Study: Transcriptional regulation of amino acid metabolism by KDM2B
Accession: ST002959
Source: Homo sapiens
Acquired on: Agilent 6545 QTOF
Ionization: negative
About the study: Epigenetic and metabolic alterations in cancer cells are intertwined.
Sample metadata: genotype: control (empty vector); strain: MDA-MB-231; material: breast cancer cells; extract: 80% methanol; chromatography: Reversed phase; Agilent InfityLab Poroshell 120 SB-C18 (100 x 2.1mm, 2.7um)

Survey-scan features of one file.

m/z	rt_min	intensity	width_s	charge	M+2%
491.3868	18.26	9.2e4	5	1	39
329.2696	18.26	8.3e4	7	1	-
443.2802	18.26	8.1e4	6	1	-
345.2818	18.26	7.8e4	6	1	-
383.0150	18.26	7.6e4	136	-	-
469.0291	18.26	7.4e4	90	-	-
399.0092	18.26	7.1e4	116	-	-
349.0125	18.26	6.7e4	56	-	-
429.1946	18.26	6.2e4	7	-	-
381.0186	18.26	6.2e4	142	-	-
585.4354	18.26	6.0e4	16	-	-
442.2844	18.26	5.9e4	7	-	-
497.0247	18.26	5.3e4	74	-	-
463.0226	18.26	5.1e4	124	-	-
500.4187	18.26	4.1e4	8	-	-
490.9953	18.26	3.8e4	48	-	-
445.3533	18.26	3.5e4	11	-	-
613.4292	18.27	6.3e4	13	-	-
570.4231	18.27	5.4e4	41	-	-
200.9971	18.27	4.7e4	49	-	-
513.0183	18.27	4.5e4	81	-	-
445.0315	18.27	4.1e4	9	-	-
303.0077	18.27	4.0e4	7	-	-
393.0182	18.27	3.9e4	133	-	-
324.9926	18.27	3.8e4	39	-	-
115.0135	18.27	3.8e4	16	-	-
180.8988	18.28	9.5e4	23	-	-
401.3097	18.28	5.2e4	60	-	-
193.8569	18.28	4.2e4	9	-	-
191.8596	18.28	4.1e4	9	-	-
152.9959	18.29	6.7e4	139	-	-
656.4391	18.29	4.2e4	20	-	-
480.3105	18.29	3.5e4	4	-	-
283.0006	18.30	5.0e4	12	-	-
413.0248	18.30	4.3e4	74	-	-
347.0337	18.30	3.9e4	15	-	-
451.0027	18.32	5.6e4	8	-	-
533.0418	18.32	3.6e4	9	-	-
331.0223	18.35	5.2e4	25	-	-
371.0150	18.35	5.0e4	90	-	-
